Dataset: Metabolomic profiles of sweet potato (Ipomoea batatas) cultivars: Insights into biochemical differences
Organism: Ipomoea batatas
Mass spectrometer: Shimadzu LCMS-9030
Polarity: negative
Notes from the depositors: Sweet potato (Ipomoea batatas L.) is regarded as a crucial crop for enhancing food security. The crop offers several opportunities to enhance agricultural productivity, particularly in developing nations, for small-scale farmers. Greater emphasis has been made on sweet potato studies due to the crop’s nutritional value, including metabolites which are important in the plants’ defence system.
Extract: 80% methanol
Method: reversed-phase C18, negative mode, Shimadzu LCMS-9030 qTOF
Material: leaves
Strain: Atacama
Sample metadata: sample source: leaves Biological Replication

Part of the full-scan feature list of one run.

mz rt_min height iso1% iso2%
205.839 0.24 1.4e3 - -
207.836 0.26 1.6e3 - -
221.946 0.27 1.5e3 - -
231.931 0.28 1.6e3 - -
362.875 0.32 2.0e3 - -
353.087 0.38 1.2e3 - -
320.886 0.38 1.3e3 - -
174.955 0.40 3.0e3 - -
240.910 0.43 1.2e3 - -
112.985 0.46 1.7e3 - -
134.865 0.46 1.4e3 - -
132.867 0.49 1.1e3 - -
255.823 0.50 1.4e3 - -
226.966 0.50 2.5e3 - -
412.875 0.50 1.5e3 - -
278.912 0.50 1.4e3 - -
148.949 0.50 1.2e3 - -
170.833 0.50 1.1e3 - -
288.936 0.51 2.3e3 - -
304.909 0.51 2.2e3 24 26
323.943 0.51 1.6e3 - -
324.939 0.51 1.5e3 - -
408.860 0.51 1.4e3 - -
458.902 0.51 1.3e3 - -
296.877 0.51 1.1e3 - -
322.941 0.51 3.9e3 - -
494.907 0.51 3.1e3 - -
496.906 0.51 2.2e3 44 -
495.907 0.51 1.9e3 - -
276.913 0.51 1.9e3 - -
392.914 0.51 1.9e3 - -
266.885 0.51 1.6e3 - -
382.923 0.51 1.4e3 - -
379.908 0.51 1.3e3 - -
418.889 0.51 4.0e3 45 48
376.910 0.51 3.5e3 - -
458.869 0.51 3.2e3 48 60
462.895 0.51 2.4e3 - -
294.880 0.51 1.6e3 - -
377.911 0.51 1.6e3 - -
416.892 0.51 1.6e3 - -
574.865 0.51 1.4e3 - -
463.896 0.51 1.3e3 - -
417.892 0.51 1.3e3 - -
389.888 0.51 1.1e3 - -
381.927 0.51 1.1e3 - -
756.827 0.51 1.1e3 - -
402.916 0.52 3.2e3 41 -
378.908 0.52 2.4e3 - -
234.935 0.52 2.3e3 - -
236.932 0.52 1.7e3 - -
464.893 0.52 1.6e3 - -
654.884 0.52 1.4e3 - -
490.895 0.52 1.2e3 - -
729.829 0.52 1.2e3 - -
392.891 0.52 1.2e3 - -
544.855 0.52 1.1e3 - -
742.872 0.52 1.1e3 69 -
505.871 0.52 1.1e3 - -
542.901 0.52 4.6e3 51 35
558.908 0.52 2.8e3 - -
588.903 0.52 2.7e3 49 43
506.883 0.52 2.1e3 - -
656.883 0.52 2.0e3 54 -
390.895 0.52 1.6e3 - -
488.903 0.52 1.5e3 - -
674.889 0.52 1.5e3 65 -
903.851 0.52 1.4e3 77 -
762.871 0.52 1.3e3 - -
655.885 0.52 1.3e3 - -
513.905 0.52 3.8e3 - -
628.885 0.52 2.9e3 59 55
560.907 0.52 2.6e3 43 -
559.910 0.52 2.5e3 - -
586.904 0.52 2.5e3 - -
587.906 0.52 2.4e3 - -
760.870 0.52 2.1e3 - -
759.874 0.52 2.0e3 - -
646.891 0.52 1.9e3 - -
788.866 0.52 1.7e3 - -
902.846 0.52 1.5e3 - -
873.851 0.52 1.4e3 - -
732.879 0.52 1.4e3 - -
702.884 0.52 1.4e3 64 -
875.850 0.52 1.4e3 - -
645.896 0.52 1.2e3 - -
518.898 0.52 1.1e3 - -
541.903 0.53 3.7e3 - -
626.887 0.53 2.7e3 - -
930.820 0.53 1.4e3 - -
404.915 0.53 1.4e3 - -
647.889 0.53 1.4e3 - -
330.949 0.53 1.2e3 - -
670.861 0.53 2.9e3 60 102
712.851 0.53 1.7e3 - -
645.870 0.53 1.4e3 - -
843.813 0.53 1.4e3 - -
727.831 0.53 1.2e3 - -
728.829 0.53 2.2e3 - -
872.827 0.53 1.8e3 - -
711.845 0.53 1.5e3 - -
842.808 0.53 1.4e3 - -
812.810 0.53 1.2e3 - -
642.848 0.54 4.5e3 37 -
443.906 0.54 4.2e3 - -
624.864 0.54 2.8e3 - -
470.901 0.54 2.7e3 48 -
398.898 0.54 2.1e3 - -
397.902 0.54 2.0e3 - -
538.887 0.54 1.9e3 46 -
340.946 0.54 1.8e3 32 30
668.843 0.54 1.5e3 - -
303.912 0.54 1.2e3 - -
510.882 0.54 4.8e3 45 -
526.867 0.54 4.4e3 42 75
622.849 0.54 2.0e3 51 -
754.813 0.54 1.8e3 - -
178.977 0.54 1.6e3 - -
811.769 0.54 1.3e3 - -
640.824 0.55 5.0e3 - -
356.920 0.55 5.0e3 32 42
638.824 0.55 4.2e3 54 -
724.785 0.55 4.1e3 - -
722.785 0.55 3.2e3 52 -
612.827 0.55 2.9e3 - -
130.983 0.55 1.6e3 - -
706.811 0.55 1.5e3 64 -
485.025 0.55 1.4e3 - -
328.925 0.55 1.2e3 - -
115.989 0.55 1.2e3 - -
402.065 0.55 1.2e3 - -
560.820 0.55 1.2e3 - -
508.869 0.55 4.1e3 30 -
592.830 0.55 3.1e3 57 -
676.792 0.55 2.7e3 39 -
444.880 0.55 2.5e3 - -
401.065 0.55 2.4e3 - -
806.746 0.55 1.8e3 51 -
446.839 0.55 1.6e3 - -
890.707 0.55 1.4e3 - -
790.772 0.55 1.4e3 - -
644.780 0.55 1.3e3 - -
570.987 0.55 1.2e3 - -
652.947 0.55 1.2e3 - -
530.801 0.55 1.2e3 - -
310.927 0.55 4.3e3 21 30
692.766 0.55 4.0e3 39 79
568.988 0.55 2.1e3 - -
562.813 0.55 2.0e3 - -
776.728 0.55 1.8e3 44 98
616.757 0.55 1.6e3 - -
760.754 0.55 1.5e3 - -
528.840 0.55 1.5e3 - -
614.762 0.55 1.4e3 - -
814.699 0.55 1.3e3 - -
698.723 0.55 1.1e3 - -
287.084 0.56 3.4e3 24 22
578.785 0.56 2.8e3 20 57
455.006 0.56 2.4e3 30 32
646.773 0.56 2.1e3 - -
538.968 0.56 2.1e3 - -
478.850 0.56 2.0e3 - -
730.735 0.56 1.7e3 - -
416.822 0.56 1.6e3 - -
500.781 0.56 1.4e3 - -
248.897 0.56 1.3e3 - -
684.739 0.56 1.2e3 - -
860.690 0.56 1.2e3 - -
430.857 0.56 1.2e3 - -
648.773 0.56 1.2e3 - -
432.854 0.56 1.2e3 - -
516.817 0.56 1.1e3 - -
494.824 0.56 3.3e3 26 54
112.985 0.56 2.8e3 - -
662.746 0.56 2.6e3 - -
280.908 0.56 2.3e3 - -
532.794 0.56 1.8e3 - -
332.861 0.56 1.5e3 - -
664.746 0.56 1.4e3 - -
682.742 0.56 1.2e3 - -
748.707 0.56 1.2e3 - -
736.685 0.56 1.1e3 - -
654.719 0.56 1.1e3 - -
382.135 0.56 4.2e3 16 -
257.065 0.56 2.2e3 - -
464.804 0.56 2.1e3 - -
548.766 0.56 2.1e3 - -
364.870 0.56 1.9e3 - -
448.833 0.56 1.5e3 - -
568.760 0.56 1.5e3 - -
700.718 0.56 1.4e3 - -
401.016 0.56 1.3e3 - -
632.729 0.56 1.3e3 - -
302.839 0.56 1.2e3 - -
738.679 0.56 1.2e3 - -
600.778 0.56 1.1e3 - -
380.843 0.57 3.7e3 - -
400.835 0.57 2.6e3 - -
212.920 0.57 2.0e3 - -
336.129 0.57 1.7e3 - -
370.817 0.57 1.5e3 - -
382.842 0.57 1.5e3 - -
402.832 0.57 1.4e3 - -
652.721 0.57 1.4e3 - -
131.082 0.57 1.4e3 - -
241.090 0.57 1.4e3 - -
341.026 0.57 1.3e3 - -
316.872 0.57 1.3e3 - -
538.741 0.57 1.3e3 - -
298.879 0.57 1.1e3 - -
286.854 0.57 1.9e3 - -
173.104 0.57 4.9e3 10 -
118.930 0.57 1.5e3 - -
424.988 0.57 1.3e3 - -
154.062 0.58 2.4e3 - -
104.035 0.58 1.6e3 - -
267.963 0.58 1.2e3 - -
131.045 0.58 3.1e3 - -
145.061 0.58 2.2e3 - -
545.113 0.58 1.6e3 - -
259.042 0.59 2.7e3 - -
284.098 0.59 2.5e3 - -
220.082 0.59 2.3e3 - -
415.145 0.59 2.3e3 - -
298.114 0.59 2.2e3 - -
113.024 0.59 2.0e3 - -
119.034 0.59 1.8e3 - -
118.050 0.59 1.4e3 - -
471.076 0.59 4.3e3 - -
146.045 0.59 3.6e3 - -
325.124 0.59 1.6e3 - -
334.055 0.59 1.5e3 - -
361.065 0.59 1.5e3 - -
311.109 0.59 1.1e3 - -
276.033 0.59 4.3e3 - -
365.049 0.59 2.5e3 - -
461.046 0.59 1.8e3 - -
473.161 0.59 1.5e3 - -
367.106 0.59 1.2e3 - -
486.219 0.60 4.5e3 24 -
401.130 0.60 3.5e3 21 -
149.045 0.60 3.5e3 - -
264.988 0.60 2.9e3 - -
135.029 0.60 2.6e3 - -
376.064 0.60 1.8e3 - -
477.146 0.60 1.5e3 - -
491.161 0.60 1.3e3 - -
431.140 0.60 1.1e3 - -
447.136 0.60 1.1e3 - -
488.162 0.60 1.8e3 - -
191.490 0.61 1.1e3 - -
242.051 0.61 2.5e3 - -
191.477 0.61 1.3e3 - -
445.155 0.61 1.3e3 - -
191.948 0.61 1.2e3 - -
609.102 0.61 1.1e3 - -
597.152 0.61 1.1e3 - -
478.141 0.61 4.6e3 - -
195.050 0.61 4.6e3 - -
507.157 0.61 3.6e3 27 -
173.045 0.61 2.4e3 - -
291.048 0.61 1.7e3 - -
380.087 0.61 1.7e3 - -
489.182 0.61 1.5e3 - -
347.059 0.61 1.4e3 - -
425.072 0.61 1.3e3 - -
415.041 0.62 2.9e3 19 -
475.130 0.62 2.5e3 - -
191.378 0.62 2.4e3 - -
603.178 0.62 1.5e3 - -
191.570 0.62 1.4e3 - -
353.108 0.62 1.4e3 - -
191.930 0.62 1.2e3 - -
609.190 0.62 2.6e3 - -
208.054 0.62 2.6e3 - -
191.347 0.62 2.3e3 - -
607.105 0.62 2.2e3 - -
191.365 0.62 2.0e3 53 -
143.034 0.62 1.3e3 - -
401.094 0.62 1.3e3 - -
245.041 0.62 1.2e3 - -
459.135 0.62 1.1e3 - -
601.175 0.62 2.0e3 - -
191.995 0.62 1.2e3 36 -
191.307 0.62 1.1e3 - -
384.086 0.63 3.3e3 - -
191.415 0.63 1.8e3 - -
191.328 0.63 1.6e3 - -
223.045 0.63 1.4e3 - -
299.098 0.63 3.1e3 - -
397.099 0.63 2.2e3 35 -
436.122 0.63 2.0e3 - -
253.092 0.63 1.8e3 - -
458.995 0.63 1.5e3 - -
191.879 0.63 1.4e3 53 -
191.686 0.63 1.3e3 - -
191.979 0.63 1.2e3 - -
589.162 0.63 1.1e3 - -
437.111 0.64 3.7e3 22 -
239.077 0.64 2.9e3 - -
571.092 0.64 2.5e3 - -
237.061 0.64 1.7e3 - -
451.017 0.64 1.2e3 - -
337.078 0.64 1.1e3 - -
142.998 0.64 2.0e3 - -
645.025 0.64 1.3e3 - -
366.075 0.64 1.3e3 - -
379.105 0.65 3.2e3 - -
390.109 0.65 2.8e3 - -
303.048 0.65 2.7e3 - -
101.024 0.65 1.9e3 - -
529.143 0.65 1.5e3 - -
219.014 0.65 3.6e3 - -
496.914 0.65 2.2e3 - -
177.040 0.65 1.3e3 - -
103.003 0.65 1.2e3 - -
205.035 0.65 4.2e3 - -
405.062 0.65 3.2e3 - -
181.071 0.65 2.9e3 - -
392.109 0.65 2.5e3 - -
362.997 0.65 2.4e3 - -
377.049 0.65 1.8e3 - -
365.036 0.65 1.7e3 - -
259.022 0.65 1.6e3 - -
611.144 0.65 1.3e3 - -
480.937 0.65 1.3e3 - -
129.019 0.66 3.7e3 - -
289.069 0.66 1.5e3 - -
175.024 0.66 1.1e3 - -
254.051 0.66 4.2e3 - -
452.963 0.66 1.9e3 - -
134.047 0.66 1.5e3 - -
254.015 0.66 1.3e3 - -
437.033 0.66 1.3e3 - -
145.014 0.67 2.9e3 - -
547.038 0.67 2.2e3 - -
594.884 0.67 2.0e3 - -
241.012 0.67 2.0e3 - -
186.025 0.67 1.2e3 - -
203.019 0.67 4.6e3 18 -
333.062 0.67 4.3e3 - -
405.026 0.67 2.9e3 - -
442.979 0.67 2.5e3 - -
226.996 0.67 2.0e3 - -
540.949 0.67 1.7e3 - -
191.460 0.67 1.6e3 - -
191.295 0.67 1.5e3 - -
650.986 0.67 1.1e3 - -
147.029 0.67 2.6e3 - -
707.017 0.67 2.0e3 - -
452.971 0.67 1.9e3 - -
174.012 0.67 1.1e3 - -
371.098 0.68 3.7e3 - -
682.950 0.68 1.7e3 - -
191.260 0.68 1.2e3 - -
556.928 0.68 2.5e3 - -
435.958 0.68 1.6e3 - -
422.043 0.68 1.5e3 - -
193.025 0.68 4.4e3 - -
318.058 0.68 1.7e3 - -
433.002 0.68 1.6e3 - -
578.907 0.68 1.6e3 - -
688.942 0.68 1.5e3 - -
348.923 0.68 1.1e3 - -
112.011 0.69 1.6e3 - -
273.038 0.69 1.5e3 - -
460.957 0.69 1.4e3 - -
364.899 0.69 2.1e3 - -
117.019 0.69 1.5e3 - -
462.870 0.69 1.3e3 - -
415.005 0.70 1.4e3 - -
310.969 0.71 1.4e3 - -
423.040 0.71 1.3e3 - -
288.987 0.71 1.3e3 - -
413.093 0.71 1.2e3 - -
326.943 0.72 3.6e3 - -
289.030 0.72 3.8e3 - -
440.081 0.72 2.6e3 - -
565.047 0.72 1.3e3 - -
473.914 0.72 1.1e3 - -
281.051 0.73 1.5e3 - -
365.042 0.73 1.1e3 - -
326.980 0.74 4.4e3 - -
431.104 0.75 3.8e3 - -
513.114 0.75 2.9e3 - -
347.059 0.75 1.9e3 - -
319.053 0.76 1.1e3 - -
301.056 0.76 4.9e3 - -
441.075 0.76 1.6e3 - -
435.995 0.77 1.3e3 - -
191.307 0.77 1.1e3 - -
539.117 0.77 1.5e3 - -
319.007 0.77 1.5e3 - -
452.979 0.77 1.5e3 - -
487.110 0.77 1.2e3 - -
372.102 0.79 1.1e3 - -
423.076 0.80 1.8e3 - -
379.105 0.81 2.2e3 - -
379.083 0.81 4.2e3 - -
311.006 0.81 1.4e3 - -
